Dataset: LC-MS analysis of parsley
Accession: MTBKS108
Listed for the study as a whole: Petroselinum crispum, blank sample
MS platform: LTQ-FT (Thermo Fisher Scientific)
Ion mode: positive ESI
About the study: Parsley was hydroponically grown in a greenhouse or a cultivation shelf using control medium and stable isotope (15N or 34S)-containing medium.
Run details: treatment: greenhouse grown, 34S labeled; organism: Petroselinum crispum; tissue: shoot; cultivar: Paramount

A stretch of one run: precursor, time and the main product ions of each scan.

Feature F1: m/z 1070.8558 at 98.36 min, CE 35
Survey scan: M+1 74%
{"mass": [498.4478, 497.3936, 496.3706, 437.3421, 420.3542, 419.3097, 403.3926], "abundance": [2, 22, 100, 1, 3, 15, 1]}

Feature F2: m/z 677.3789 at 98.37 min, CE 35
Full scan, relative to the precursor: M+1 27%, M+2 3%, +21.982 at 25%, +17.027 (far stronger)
{"mass": [659.4259, 658.7050, 631.4114, 627.4142, 621.6840, 619.2300, 616.5916, 615.3917, 612.6760, 603.5298, 591.8305, 572.1002, 551.2927, 536.5208, 517.3179, 511.3290, 491.5724, 473.1902, 454.1025, 422.7689, 401.7275, 337.1325], "abundance": [69, 100, 27, 26, 32, 20, 61, 22, 19, 26, 28, 34, 25, 24, 45, 52, 50, 25, 20, 21, 21, 23]}

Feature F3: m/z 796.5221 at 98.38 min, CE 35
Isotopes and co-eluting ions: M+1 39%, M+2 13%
{"mass": [779.8299, 769.4908, 765.2620, 758.7115, 757.9612, 739.2654, 738.4747, 737.6817, 723.2199, 649.6581, 639.4092, 633.4152, 607.6802, 606.6189, 591.7216, 577.5992, 517.3325, 507.2908, 505.3886, 411.4332, 343.3300, 230.0539], "abundance": [7, 2, 4, 2, 3, 4, 100, 49, 6, 2, 4, 5, 3, 3, 2, 2, 7, 2, 2, 2, 3, 5]}

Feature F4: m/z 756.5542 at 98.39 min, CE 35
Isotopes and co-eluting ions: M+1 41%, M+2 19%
{"mass": [739.0964, 737.0966, 723.1395, 712.6255, 694.7587, 647.3776, 644.4454, 643.5368, 594.3577, 593.4234, 590.3001, 575.3093, 549.7288, 545.6024, 532.3939, 518.5540, 506.2970, 500.3568, 496.3017, 493.4527, 478.3924, 450.3660], "abundance": [10, 13, 7, 8, 12, 7, 14, 81, 15, 51, 7, 9, 7, 7, 9, 10, 9, 100, 70, 8, 56, 10]}

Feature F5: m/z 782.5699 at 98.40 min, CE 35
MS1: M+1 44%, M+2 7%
{"mass": [764.4728, 763.4492, 728.1911, 723.4897, 722.4490, 721.2386, 670.6877, 667.6052, 641.6987, 599.6739, 598.9484, 597.6595, 592.4478, 585.5897, 575.7872, 568.4210, 520.1899, 502.4299, 499.4338, 456.7142, 331.0602, 279.2486], "abundance": [7, 3, 3, 27, 100, 12, 5, 4, 4, 7, 14, 5, 6, 4, 4, 3, 8, 23, 3, 4, 3, 3]}

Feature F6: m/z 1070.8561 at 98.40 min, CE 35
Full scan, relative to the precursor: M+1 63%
{"mass": [498.3887, 497.3947, 496.4374, 478.4529, 437.3178, 420.3002, 419.3083, 403.2545], "abundance": [1, 26, 100, 2, 1, 3, 14, 1]}

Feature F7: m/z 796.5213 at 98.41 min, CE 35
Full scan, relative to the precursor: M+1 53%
{"mass": [779.4623, 755.9534, 738.4394, 737.3674, 730.5628, 716.3381, 679.2299, 634.6332, 633.2691, 620.4239, 614.2903, 603.6263, 579.0021, 576.5439, 571.4399, 549.4752, 439.2542, 425.4955, 421.2979, 409.6586, 330.0518, 242.9312], "abundance": [8, 3, 100, 6, 3, 4, 5, 2, 3, 3, 7, 3, 2, 8, 2, 3, 4, 3, 2, 2, 3, 2]}

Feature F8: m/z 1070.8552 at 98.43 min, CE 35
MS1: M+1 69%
{"mass": [498.4706, 497.3784, 496.3987, 478.4130, 437.1871, 420.3551, 419.3445, 403.3284], "abundance": [2, 25, 100, 2, 1, 3, 15, 1]}

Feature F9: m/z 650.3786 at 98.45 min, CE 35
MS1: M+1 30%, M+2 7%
{"mass": [632.9744, 615.1268, 614.4412, 572.6548, 453.0346, 413.1265, 411.0507, 368.8573, 366.9667, 352.8809, 322.9101, 321.2709, 309.0450, 279.0021, 277.0763, 265.0143, 263.2014, 235.0282, 221.1053, 219.0769, 204.9576, 191.0589], "abundance": [2, 9, 10, 1, 100, 1, 13, 1, 3, 2, 9, 1, 8, 11, 2, 7, 1, 17, 4, 2, 1, 15]}

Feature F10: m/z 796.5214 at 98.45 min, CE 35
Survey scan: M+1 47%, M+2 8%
{"mass": [779.5014, 763.4154, 754.3592, 738.4987, 737.4460, 695.3096, 633.5345, 621.6321, 617.4605, 613.9789, 599.7810, 581.4908, 547.3245, 539.4911, 519.0341, 502.4686, 445.8194, 423.4611, 419.4792, 366.3939, 308.1462, 257.1609], "abundance": [7, 4, 2, 100, 14, 3, 2, 4, 3, 4, 3, 3, 4, 3, 3, 12, 2, 4, 3, 2, 3, 2]}

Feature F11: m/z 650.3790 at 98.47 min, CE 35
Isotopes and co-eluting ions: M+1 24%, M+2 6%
{"mass": [632.6649, 614.8831, 614.0898, 453.2099, 424.8666, 412.7623, 411.0428, 367.0872, 365.2686, 353.0203, 323.0456, 321.2162, 309.1799, 278.9785, 265.0542, 263.1263, 234.9438, 233.1750, 221.1800, 219.0291, 204.9679, 191.0578], "abundance": [4, 17, 4, 100, 2, 2, 14, 4, 2, 3, 6, 2, 8, 15, 9, 3, 23, 1, 4, 2, 1, 18]}

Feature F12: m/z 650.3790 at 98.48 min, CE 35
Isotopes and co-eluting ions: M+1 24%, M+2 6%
{"mass": [616.0770, 615.4597, 614.6252, 565.1399, 519.0645, 475.2513, 454.1046, 453.0732, 433.1710, 411.9789, 410.9451, 403.2481, 323.1443, 310.1138, 309.0622, 278.8929, 271.0022, 266.1241, 265.0685, 236.0147, 235.0437, 191.0382], "abundance": [7, 6, 4, 6, 70, 4, 43, 68, 6, 6, 8, 4, 4, 3, 5, 10, 100, 4, 6, 5, 11, 13]}

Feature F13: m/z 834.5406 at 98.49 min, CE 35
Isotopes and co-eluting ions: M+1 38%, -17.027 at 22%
{"mass": [817.2234, 799.4515, 781.3712, 763.4012, 745.3787, 670.5856, 665.3176, 608.1492, 591.3571, 573.5508, 561.3261, 539.2222, 487.0215, 465.2806, 353.2204, 335.2946, 331.1627, 317.2511, 313.3470, 262.1826, 261.3156, 243.1047], "abundance": [100, 27, 15, 6, 9, 5, 7, 5, 80, 83, 33, 26, 6, 5, 6, 36, 4, 9, 58, 22, 5, 6]}

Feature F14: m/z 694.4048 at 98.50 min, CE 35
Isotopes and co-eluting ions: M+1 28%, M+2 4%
{"mass": [677.0228, 658.8203, 657.9414, 616.7263, 497.1296, 468.9863, 455.0257, 413.0651, 411.0784, 394.8626, 367.0812, 365.0523, 323.0122, 321.0907, 309.1024, 279.0333, 264.9827, 262.9708, 235.0260, 221.1444, 218.9675, 204.9353], "abundance": [1, 12, 2, 2, 100, 1, 9, 2, 3, 2, 5, 2, 11, 2, 10, 8, 6, 2, 22, 5, 2, 2]}

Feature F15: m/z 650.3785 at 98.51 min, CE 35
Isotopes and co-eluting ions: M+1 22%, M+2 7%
{"mass": [632.4892, 614.9062, 613.8351, 453.1209, 452.5086, 412.8918, 411.0508, 367.1937, 365.0460, 352.8019, 325.0548, 322.9827, 321.1139, 309.0511, 279.0552, 265.0799, 263.0051, 235.0203, 221.1434, 219.0437, 191.0159, 189.0054], "abundance": [4, 20, 2, 100, 10, 3, 15, 5, 1, 4, 1, 9, 2, 11, 10, 8, 2, 22, 4, 2, 20, 2]}

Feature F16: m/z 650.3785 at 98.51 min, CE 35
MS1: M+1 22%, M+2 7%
{"mass": [615.8043, 614.7833, 519.0934, 454.1691, 453.0812, 433.2135, 412.0268, 411.1804, 403.1987, 367.1254, 323.0452, 310.1456, 309.0033, 280.0086, 278.8806, 271.0459, 266.1060, 235.9795, 234.8981, 221.1322, 192.0184, 191.0927], "abundance": [19, 14, 67, 83, 100, 6, 12, 13, 5, 6, 6, 6, 8, 10, 17, 98, 7, 9, 26, 6, 5, 21]}

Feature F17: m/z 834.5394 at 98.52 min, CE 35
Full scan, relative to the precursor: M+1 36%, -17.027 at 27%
{"mass": [817.4564, 816.7316, 799.4561, 781.7539, 774.3394, 763.4971, 745.4532, 672.5948, 627.5965, 608.3932, 591.3835, 573.5132, 561.3300, 539.3104, 465.1652, 353.1549, 335.3041, 313.3824, 262.0355, 261.1263, 260.1844, 243.1885], "abundance": [100, 33, 51, 5, 6, 9, 10, 3, 3, 4, 86, 82, 20, 39, 9, 9, 33, 45, 22, 10, 3, 5]}

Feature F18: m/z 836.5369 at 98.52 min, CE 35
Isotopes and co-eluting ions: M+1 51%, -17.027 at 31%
{"mass": [820.2862, 802.3720, 784.4802, 766.0961, 748.5551, 730.7935, 682.6688, 592.4924, 591.6732, 576.6054, 574.5066, 573.4260, 564.3052, 542.3328, 541.4250, 540.6443, 336.3111, 335.3067, 314.2679, 313.2936, 263.1780, 262.1257], "abundance": [100, 32, 17, 5, 10, 5, 6, 56, 14, 5, 62, 10, 14, 21, 16, 9, 17, 9, 23, 30, 20, 47]}

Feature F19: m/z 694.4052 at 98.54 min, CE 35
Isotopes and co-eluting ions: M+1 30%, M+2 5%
{"mass": [676.7225, 659.0771, 658.2576, 497.0367, 469.2145, 455.0958, 412.8928, 411.0460, 367.1142, 365.1141, 352.9255, 322.9188, 321.1273, 309.0886, 279.0028, 277.1095, 265.0551, 262.9136, 235.0178, 221.1205, 219.0342, 205.0391], "abundance": [2, 8, 6, 100, 1, 10, 2, 2, 4, 3, 2, 13, 1, 8, 9, 1, 6, 2, 21, 4, 1, 1]}

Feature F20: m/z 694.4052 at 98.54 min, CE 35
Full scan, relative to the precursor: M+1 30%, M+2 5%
{"mass": [659.8847, 658.8935, 658.2432, 498.0725, 497.0823, 456.0717, 455.0529, 454.4520, 413.1561, 367.0635, 365.0688, 352.8559, 322.8960, 320.9615, 309.0013, 278.9225, 276.9044, 264.9424, 236.0046, 234.9519, 221.0902, 204.8600], "abundance": [3, 9, 4, 15, 100, 2, 10, 2, 2, 5, 2, 2, 12, 2, 9, 10, 2, 5, 2, 19, 4, 2]}

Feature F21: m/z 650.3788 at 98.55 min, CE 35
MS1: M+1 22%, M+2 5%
{"mass": [633.4853, 616.1055, 615.4626, 614.5252, 565.0952, 519.0798, 454.0660, 453.0946, 411.9771, 411.0227, 366.9699, 323.1105, 310.1095, 308.8962, 279.9730, 278.8898, 271.0824, 266.1004, 236.0395, 234.9158, 192.1457, 190.9622], "abundance": [5, 9, 12, 8, 5, 48, 71, 100, 10, 10, 5, 5, 7, 10, 5, 14, 68, 6, 6, 22, 5, 19]}

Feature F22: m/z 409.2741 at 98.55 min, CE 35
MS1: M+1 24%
{"mass": [391.4196, 390.3627, 373.1899, 368.3217, 353.3145, 351.2269, 335.2971, 291.2430, 287.3127, 268.9111, 231.2556, 229.0790, 221.2756, 215.0546, 213.0865, 209.2533, 201.2118, 185.2254, 183.0206, 173.1996, 162.9946, 128.0258], "abundance": [100, 20, 11, 7, 15, 9, 15, 9, 25, 12, 8, 17, 9, 8, 9, 7, 22, 6, 7, 6, 11, 6]}

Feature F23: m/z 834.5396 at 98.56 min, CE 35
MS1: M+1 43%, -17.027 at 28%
{"mass": [817.7874, 817.1722, 799.6388, 799.0319, 781.4141, 763.6887, 745.3761, 681.4245, 615.6412, 607.7382, 591.9120, 591.2491, 573.4938, 572.8907, 561.2867, 539.4412, 538.7551, 335.4034, 313.3394, 262.1328, 261.3227, 260.1077], "abundance": [5, 100, 18, 11, 10, 4, 5, 6, 11, 5, 5, 71, 67, 11, 21, 26, 4, 45, 44, 23, 12, 4]}

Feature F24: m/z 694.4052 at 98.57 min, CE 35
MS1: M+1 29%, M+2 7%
{"mass": [676.5950, 658.9951, 658.3720, 657.6146, 586.5197, 497.0359, 454.9681, 412.9463, 411.0048, 367.0880, 365.1619, 352.9918, 322.9600, 321.0895, 308.9979, 279.0608, 277.0157, 265.0124, 263.0854, 235.0258, 221.1696, 204.8969], "abundance": [2, 10, 5, 1, 1, 100, 10, 2, 2, 5, 2, 2, 11, 1, 10, 14, 1, 6, 3, 22, 5, 2]}

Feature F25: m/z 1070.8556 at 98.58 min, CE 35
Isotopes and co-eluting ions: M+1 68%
{"mass": [498.4509, 497.4526, 496.4005, 478.5199, 437.2098, 420.3705, 419.3117, 403.3971], "abundance": [2, 5, 100, 2, 1, 1, 14, 2]}

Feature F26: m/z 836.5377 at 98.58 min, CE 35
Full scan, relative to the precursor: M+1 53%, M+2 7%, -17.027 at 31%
{"mass": [819.1543, 801.5010, 783.3302, 765.3835, 747.2869, 681.6706, 591.3734, 590.6179, 575.5414, 574.4806, 573.4292, 563.2533, 545.4543, 541.1642, 467.1141, 336.1660, 335.2582, 315.2797, 314.3627, 313.3628, 261.9556, 243.9848], "abundance": [100, 38, 11, 4, 7, 4, 68, 5, 7, 3, 80, 35, 5, 38, 4, 4, 39, 5, 5, 49, 62, 6]}

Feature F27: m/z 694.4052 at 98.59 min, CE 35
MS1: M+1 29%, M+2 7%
{"mass": [677.3496, 659.8867, 659.0490, 658.3963, 498.1213, 497.0952, 455.9634, 455.0864, 454.4138, 410.9826, 395.2667, 367.3096, 323.9365, 322.8902, 310.0192, 309.0046, 280.0924, 278.9046, 276.9546, 265.0087, 234.9405, 221.1545], "abundance": [2, 4, 7, 5, 28, 100, 3, 11, 2, 2, 3, 3, 2, 13, 2, 7, 3, 13, 2, 6, 25, 4]}

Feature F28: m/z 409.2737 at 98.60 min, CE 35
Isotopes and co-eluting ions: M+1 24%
{"mass": [391.3114, 373.2055, 351.1937, 335.3232, 329.3734, 313.2590, 300.1999, 287.2794, 280.9523, 231.0441, 229.1573, 225.1667, 221.2126, 211.0934, 209.2051, 199.2137, 183.0434, 171.0919, 162.9814, 158.9580, 147.0395, 142.9499], "abundance": [100, 9, 15, 19, 11, 8, 18, 21, 15, 10, 15, 14, 19, 40, 9, 12, 10, 15, 8, 15, 8, 16]}

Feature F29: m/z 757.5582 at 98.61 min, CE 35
{"mass": [739.5906, 689.4700, 683.4810, 655.5579, 644.5173, 594.4598, 573.4615, 519.2873, 518.2808, 507.7085, 505.0305, 501.4287, 500.4922, 497.4668, 496.4169, 479.3617, 478.4644, 471.5031, 449.9106, 441.4771, 353.0730, 320.9014], "abundance": [20, 18, 15, 12, 16, 31, 13, 26, 22, 10, 27, 37, 70, 25, 100, 10, 45, 12, 13, 9, 15, 12]}

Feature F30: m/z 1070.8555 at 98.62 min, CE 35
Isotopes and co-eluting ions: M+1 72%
{"mass": [498.5011, 497.3838, 496.3840, 478.5125, 437.3073, 419.2982, 403.2307], "abundance": [2, 7, 100, 1, 1, 16, 1]}

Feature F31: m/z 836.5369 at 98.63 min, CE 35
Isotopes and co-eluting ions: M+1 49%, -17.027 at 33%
{"mass": [819.3477, 818.7016, 801.4536, 783.5556, 782.9480, 765.5484, 747.3417, 591.3004, 581.0517, 575.5010, 573.4380, 563.2142, 541.2827, 471.3525, 467.2986, 453.3431, 351.3950, 335.2781, 317.3391, 313.3718, 262.0801, 244.0395], "abundance": [95, 32, 61, 15, 4, 3, 8, 77, 5, 6, 100, 31, 48, 4, 6, 3, 5, 38, 9, 71, 69, 3]}

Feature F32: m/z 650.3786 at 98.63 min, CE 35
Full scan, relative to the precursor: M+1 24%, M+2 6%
{"mass": [616.9422, 616.2283, 520.1985, 519.2484, 455.0865, 454.1799, 453.1053, 412.2468, 411.0310, 322.8726, 311.0884, 281.0806, 280.0707, 278.9312, 272.0788, 271.1058, 264.9790, 236.9509, 235.9087, 234.9298, 193.1635, 191.0720], "abundance": [30, 8, 46, 13, 95, 50, 100, 10, 17, 8, 19, 7, 11, 12, 34, 31, 7, 9, 8, 25, 9, 18]}

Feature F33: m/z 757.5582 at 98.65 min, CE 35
{"mass": [739.3091, 694.7753, 693.5613, 677.7264, 657.5380, 651.2175, 645.6076, 615.4448, 594.1028, 591.6335, 555.7879, 519.4940, 501.4791, 500.2780, 497.3658, 496.3380, 479.4459, 478.2834, 443.0044, 433.3843, 419.1702, 313.2624], "abundance": [47, 16, 27, 17, 20, 18, 40, 21, 15, 27, 17, 28, 50, 100, 77, 86, 16, 62, 18, 25, 16, 18]}

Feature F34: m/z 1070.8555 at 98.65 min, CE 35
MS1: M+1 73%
{"mass": [498.4960, 497.3677, 496.3513, 478.4231, 420.4149, 419.3419, 403.3692], "abundance": [2, 6, 100, 2, 1, 17, 1]}

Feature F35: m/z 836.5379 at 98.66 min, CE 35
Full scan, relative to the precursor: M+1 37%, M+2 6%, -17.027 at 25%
{"mass": [819.4201, 818.7617, 801.3609, 783.5773, 765.2444, 747.5043, 593.5999, 591.3234, 575.7028, 573.5132, 563.3169, 562.4974, 541.3696, 540.6670, 539.4741, 466.9732, 335.2609, 317.2230, 314.3767, 313.3202, 262.1733, 244.0270], "abundance": [96, 35, 47, 11, 10, 10, 6, 84, 5, 100, 28, 8, 39, 6, 5, 8, 36, 5, 6, 67, 67, 5]}

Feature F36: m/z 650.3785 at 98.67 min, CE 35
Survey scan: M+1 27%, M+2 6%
{"mass": [634.6512, 616.9950, 616.3179, 520.0198, 455.2012, 454.1242, 453.0675, 413.1995, 412.0952, 411.0074, 323.1048, 310.8607, 280.8110, 279.0147, 272.1616, 271.0648, 237.0956, 235.9874, 235.0133, 223.1478, 193.0610, 191.0055], "abundance": [10, 22, 18, 53, 87, 64, 100, 10, 10, 8, 21, 9, 10, 16, 38, 42, 12, 8, 25, 7, 9, 29]}

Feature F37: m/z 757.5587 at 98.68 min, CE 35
{"mass": [740.1309, 739.3000, 729.7674, 697.7238, 645.5884, 644.5709, 625.5704, 599.3500, 595.2730, 573.8553, 529.8685, 501.6519, 500.3464, 497.5063, 479.2908, 478.2916, 428.4493, 425.3177, 421.2310, 367.3153, 347.1434, 271.2072], "abundance": [18, 74, 27, 15, 55, 15, 24, 28, 13, 31, 14, 22, 71, 32, 17, 100, 15, 14, 12, 17, 15, 17]}

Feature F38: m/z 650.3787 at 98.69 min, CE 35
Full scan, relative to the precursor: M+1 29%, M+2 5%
{"mass": [634.7697, 633.7632, 616.9426, 574.8095, 520.2400, 455.1927, 454.0720, 453.0513, 412.9811, 410.9918, 354.3807, 325.0331, 310.9950, 310.2292, 281.0893, 278.9866, 272.1312, 270.9933, 265.3233, 237.1273, 234.8464, 190.9984], "abundance": [17, 10, 38, 6, 52, 100, 51, 68, 7, 19, 6, 8, 9, 7, 10, 12, 59, 61, 7, 7, 18, 20]}

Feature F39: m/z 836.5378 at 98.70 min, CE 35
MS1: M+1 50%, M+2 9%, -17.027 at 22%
{"mass": [820.2670, 819.5698, 802.3884, 784.3514, 748.3220, 592.3976, 591.2429, 574.5212, 573.3765, 564.3704, 563.3805, 559.6838, 542.2224, 540.9651, 490.2799, 488.7881, 336.2480, 335.2700, 314.3310, 313.3172, 263.1345, 261.9834], "abundance": [100, 11, 32, 12, 9, 67, 26, 73, 16, 21, 12, 5, 27, 11, 5, 5, 24, 24, 27, 32, 16, 76]}

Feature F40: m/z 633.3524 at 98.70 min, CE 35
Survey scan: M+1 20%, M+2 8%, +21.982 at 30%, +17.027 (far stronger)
{"mass": [615.4564, 601.3854, 597.2943, 577.5460, 573.2447, 553.3498, 547.6475, 519.8864, 511.0447, 491.2805, 475.4417, 465.6523, 454.3041, 387.2905, 372.2938, 351.4333, 311.1447, 297.1853, 237.2827, 226.1301, 212.0386, 189.0506], "abundance": [100, 45, 46, 42, 63, 34, 86, 45, 38, 47, 41, 38, 23, 31, 23, 36, 22, 22, 26, 27, 25, 26]}

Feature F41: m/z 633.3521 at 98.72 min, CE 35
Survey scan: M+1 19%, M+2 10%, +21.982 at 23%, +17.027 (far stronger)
{"mass": [615.6379, 614.9302, 605.4442, 589.6141, 587.4893, 575.4453, 573.4674, 563.0392, 552.1344, 545.4986, 537.3572, 533.3501, 527.8096, 521.2776, 403.1770, 393.0266, 391.4286, 386.9734, 383.2229, 373.8992, 369.2096, 323.2442], "abundance": [70, 83, 19, 97, 100, 29, 37, 40, 29, 36, 40, 22, 19, 21, 35, 19, 20, 23, 23, 54, 20, 36]}

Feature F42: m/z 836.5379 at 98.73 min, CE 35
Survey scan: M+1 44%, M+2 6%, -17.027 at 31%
{"mass": [820.1945, 802.5158, 801.7757, 766.4249, 748.2911, 592.4759, 591.4514, 574.5832, 573.3862, 564.3704, 563.6433, 542.2827, 541.1725, 467.3569, 336.2870, 335.3060, 317.2313, 314.2931, 313.3167, 263.1211, 262.1515, 244.0929], "abundance": [100, 33, 12, 6, 18, 73, 24, 67, 17, 19, 10, 36, 15, 8, 20, 17, 7, 21, 43, 18, 51, 9]}

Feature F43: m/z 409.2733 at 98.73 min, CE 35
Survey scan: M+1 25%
{"mass": [391.3315, 390.3347, 365.2437, 353.3115, 335.2981, 311.2712, 300.3698, 287.3458, 265.3292, 231.0090, 229.2570, 221.0251, 213.1169, 211.2326, 207.1085, 201.1707, 198.9967, 183.1217, 169.0867, 151.0544, 147.0468, 145.1547], "abundance": [100, 57, 10, 16, 18, 10, 8, 26, 13, 14, 13, 28, 9, 10, 12, 15, 13, 19, 9, 18, 9, 14]}

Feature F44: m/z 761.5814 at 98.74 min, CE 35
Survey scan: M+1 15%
{"mass": [744.1023, 743.1595, 729.4966, 719.2907, 715.8680, 699.3986, 683.2359, 674.3271, 663.5915, 654.0217, 637.5919, 631.3551, 626.8607, 589.3934, 585.5440, 580.5748, 559.2377, 474.4872, 407.3480, 405.6942, 379.2268, 270.0157], "abundance": [43, 100, 51, 26, 20, 19, 22, 27, 18, 32, 19, 69, 25, 42, 31, 33, 27, 18, 31, 41, 51, 22]}

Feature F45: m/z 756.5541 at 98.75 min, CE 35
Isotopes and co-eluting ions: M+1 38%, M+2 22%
{"mass": [739.4586, 737.9138, 727.5679, 695.3574, 693.1948, 687.2440, 651.5842, 644.5338, 643.5009, 615.6824, 599.3812, 593.2015, 590.6384, 518.2194, 500.2816, 496.3638, 478.4987, 465.6946, 406.9622, 379.6823, 255.0801, 239.0206], "abundance": [27, 25, 23, 10, 24, 18, 9, 64, 100, 13, 25, 20, 13, 8, 78, 70, 14, 7, 7, 14, 22, 7]}

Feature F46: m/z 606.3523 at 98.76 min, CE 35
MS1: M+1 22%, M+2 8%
{"mass": [570.9571, 570.2786, 440.7742, 412.9008, 409.1646, 396.7665, 369.0536, 367.1047, 353.0449, 352.3710, 351.2839, 350.6520, 322.8432, 321.0501, 309.0974, 279.1446, 265.1262, 235.0401, 221.1522, 219.0301, 190.9625, 189.0229], "abundance": [19, 8, 1, 2, 100, 1, 2, 12, 3, 1, 1, 3, 6, 2, 13, 6, 10, 8, 4, 2, 22, 1]}

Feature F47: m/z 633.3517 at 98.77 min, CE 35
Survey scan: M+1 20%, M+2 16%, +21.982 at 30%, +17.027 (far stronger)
{"mass": [615.6624, 601.4308, 599.3369, 597.8100, 587.4343, 575.4727, 573.6537, 545.7576, 533.7748, 531.0240, 519.3360, 503.3130, 490.9009, 489.1205, 440.9897, 424.2872, 405.4570, 283.2473, 281.2146, 268.1327, 250.1650, 181.0879], "abundance": [58, 33, 100, 50, 31, 43, 32, 67, 89, 46, 40, 48, 40, 32, 28, 72, 61, 35, 31, 37, 38, 43]}

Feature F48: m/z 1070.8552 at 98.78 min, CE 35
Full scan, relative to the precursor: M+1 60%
{"mass": [576.6206, 498.4878, 497.3965, 496.4011, 479.5625, 478.3853, 437.2141, 421.3870, 420.3666, 419.3197, 404.3461], "abundance": [1, 39, 98, 100, 1, 2, 1, 5, 15, 17, 1]}

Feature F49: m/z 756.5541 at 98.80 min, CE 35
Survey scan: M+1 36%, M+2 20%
{"mass": [737.8102, 724.6129, 720.5469, 658.1945, 644.4933, 643.4842, 615.4808, 601.6226, 597.6952, 593.3609, 574.5350, 573.5934, 522.2359, 506.5605, 500.2440, 496.3557, 478.5213, 441.3153, 429.1452, 374.3507, 269.1961, 228.9810], "abundance": [10, 17, 23, 11, 40, 43, 25, 9, 18, 12, 18, 13, 9, 14, 100, 92, 75, 10, 14, 8, 9, 11]}

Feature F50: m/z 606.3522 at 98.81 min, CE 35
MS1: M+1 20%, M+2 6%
{"mass": [588.7183, 571.0809, 570.3792, 412.9488, 409.0731, 367.0830, 365.1200, 352.8438, 350.9830, 323.0872, 321.1391, 309.0149, 307.0118, 278.9105, 277.1440, 264.9514, 263.0649, 235.0087, 221.1080, 219.0683, 205.0432, 191.0233], "abundance": [2, 12, 12, 1, 100, 12, 1, 4, 1, 7, 2, 10, 1, 11, 1, 9, 1, 8, 4, 1, 1, 20]}

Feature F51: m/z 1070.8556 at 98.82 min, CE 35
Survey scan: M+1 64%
{"mass": [498.4368, 497.4147, 496.3771, 478.3700, 437.2260, 420.3635, 419.3550, 403.3304], "abundance": [2, 22, 100, 1, 1, 3, 15, 1]}

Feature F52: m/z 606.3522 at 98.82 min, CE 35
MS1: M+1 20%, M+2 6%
{"mass": [589.4290, 571.6816, 547.4078, 500.1552, 475.2842, 410.1006, 408.9907, 368.0655, 366.9911, 353.2987, 324.0773, 310.0900, 309.3684, 279.8434, 279.0412, 266.0540, 265.0526, 236.0869, 235.0330, 192.0726, 191.0725, 189.0014], "abundance": [6, 45, 10, 3, 5, 100, 73, 11, 8, 11, 4, 7, 6, 5, 10, 11, 8, 6, 10, 8, 39, 4]}

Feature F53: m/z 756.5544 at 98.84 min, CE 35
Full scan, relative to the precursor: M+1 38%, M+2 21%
{"mass": [737.6660, 724.4127, 720.1733, 668.2585, 654.6935, 647.6246, 644.5681, 643.6299, 625.3638, 615.2982, 609.6075, 600.4973, 545.3319, 543.4337, 518.2521, 500.4097, 496.2330, 493.3757, 478.4688, 429.3227, 357.0954, 228.0183], "abundance": [13, 8, 8, 5, 5, 7, 39, 52, 6, 14, 9, 7, 8, 6, 12, 100, 77, 9, 20, 6, 14, 7]}

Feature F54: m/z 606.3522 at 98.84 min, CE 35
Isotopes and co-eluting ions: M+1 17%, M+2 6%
{"mass": [570.9178, 569.8310, 412.7407, 409.0533, 380.9435, 367.1271, 353.0969, 350.9532, 322.9842, 321.1864, 309.0958, 278.9351, 265.0370, 263.1242, 234.9684, 232.8759, 221.1026, 219.0855, 204.8897, 190.9574, 189.0793], "abundance": [22, 2, 2, 100, 1, 9, 3, 1, 5, 2, 11, 12, 9, 2, 9, 1, 4, 1, 2, 20, 1]}

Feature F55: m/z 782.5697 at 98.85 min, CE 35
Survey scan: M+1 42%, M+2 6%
{"mass": [764.5927, 723.4334, 722.4388, 721.4445, 708.6016, 693.6257, 685.2322, 644.6038, 621.0175, 602.4892, 599.4957, 598.4855, 597.5201, 584.7200, 579.3318, 563.5063, 549.3605, 532.3642, 520.3505, 502.4026, 495.4459, 288.9333], "abundance": [4, 25, 100, 18, 2, 5, 3, 2, 3, 5, 8, 21, 5, 4, 2, 2, 2, 3, 19, 27, 3, 4]}

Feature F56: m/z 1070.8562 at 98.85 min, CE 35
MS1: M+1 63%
{"mass": [498.4051, 497.4188, 496.3691, 478.3604, 420.2828, 419.3280, 403.2854], "abundance": [1, 22, 100, 2, 3, 15, 1]}

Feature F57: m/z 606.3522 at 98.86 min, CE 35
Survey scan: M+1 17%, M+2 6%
{"mass": [589.4987, 571.7797, 570.8344, 547.4305, 461.3090, 414.2690, 410.0724, 409.1804, 367.9327, 366.7961, 353.8730, 324.0095, 323.0547, 322.1875, 310.2272, 278.8222, 265.8016, 264.9093, 234.9715, 221.2179, 191.9902, 190.9150], "abundance": [5, 32, 12, 9, 5, 6, 94, 100, 12, 15, 8, 6, 9, 4, 9, 8, 11, 12, 12, 4, 10, 31]}

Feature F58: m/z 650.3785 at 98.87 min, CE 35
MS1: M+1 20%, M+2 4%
{"mass": [632.9610, 632.1462, 614.8304, 613.7800, 453.0848, 425.0236, 411.0198, 366.9783, 365.0816, 352.7453, 322.9243, 321.2364, 309.0079, 279.0529, 277.0694, 264.9774, 263.1281, 235.0199, 221.1697, 219.0081, 191.0149, 189.0356], "abundance": [2, 1, 19, 4, 100, 1, 14, 4, 2, 4, 8, 2, 7, 11, 2, 8, 2, 18, 5, 1, 15, 1]}

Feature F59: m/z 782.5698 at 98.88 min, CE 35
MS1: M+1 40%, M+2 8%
{"mass": [765.1148, 763.9258, 724.0256, 723.4246, 722.3621, 689.5163, 678.3036, 670.7510, 623.1486, 620.3957, 618.2289, 613.5756, 599.6094, 598.5582, 577.9765, 569.3129, 520.4612, 517.4258, 502.3792, 466.5569, 456.4218, 374.3105], "abundance": [9, 4, 7, 30, 100, 6, 6, 3, 3, 9, 3, 3, 12, 10, 4, 4, 20, 3, 26, 3, 4, 5]}

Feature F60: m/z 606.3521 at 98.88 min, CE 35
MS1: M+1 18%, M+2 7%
{"mass": [589.2305, 571.9594, 571.2200, 410.1284, 409.0579, 367.9865, 366.9727, 352.6624, 324.1406, 323.0561, 310.0832, 309.2383, 279.9724, 279.0045, 266.0565, 265.0878, 235.9937, 234.9444, 221.9581, 221.0885, 191.9691, 191.0022], "abundance": [3, 30, 10, 100, 60, 6, 9, 5, 3, 7, 10, 6, 6, 10, 8, 4, 4, 11, 5, 4, 7, 19]}

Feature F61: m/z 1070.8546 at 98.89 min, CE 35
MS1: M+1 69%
{"mass": [498.5021, 497.3641, 496.3709, 478.4334, 437.2476, 420.3143, 419.2898, 403.3640], "abundance": [2, 24, 100, 1, 1, 3, 15, 1]}

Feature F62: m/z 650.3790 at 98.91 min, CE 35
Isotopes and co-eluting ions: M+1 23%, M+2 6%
{"mass": [632.7423, 631.6470, 615.0722, 614.3113, 572.6747, 453.0759, 413.0003, 410.9497, 367.0902, 365.0593, 352.9978, 324.9998, 323.0867, 309.0548, 278.9941, 277.0535, 265.1367, 263.1655, 234.9981, 221.0968, 219.0006, 191.0262], "abundance": [2, 1, 12, 6, 1, 100, 1, 15, 5, 2, 2, 1, 5, 10, 11, 2, 6, 1, 17, 4, 2, 16]}

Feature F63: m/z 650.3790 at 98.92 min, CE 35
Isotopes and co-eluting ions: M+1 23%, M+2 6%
{"mass": [615.7558, 614.6625, 564.9475, 519.1465, 475.2126, 454.0784, 453.0402, 433.1617, 412.1436, 410.9758, 403.2620, 323.1467, 310.1397, 308.9587, 279.8731, 278.8546, 271.1128, 264.7600, 236.1246, 234.9879, 191.8766, 190.9879], "abundance": [17, 9, 6, 66, 6, 79, 69, 5, 11, 12, 4, 6, 8, 5, 4, 15, 100, 5, 6, 18, 5, 18]}
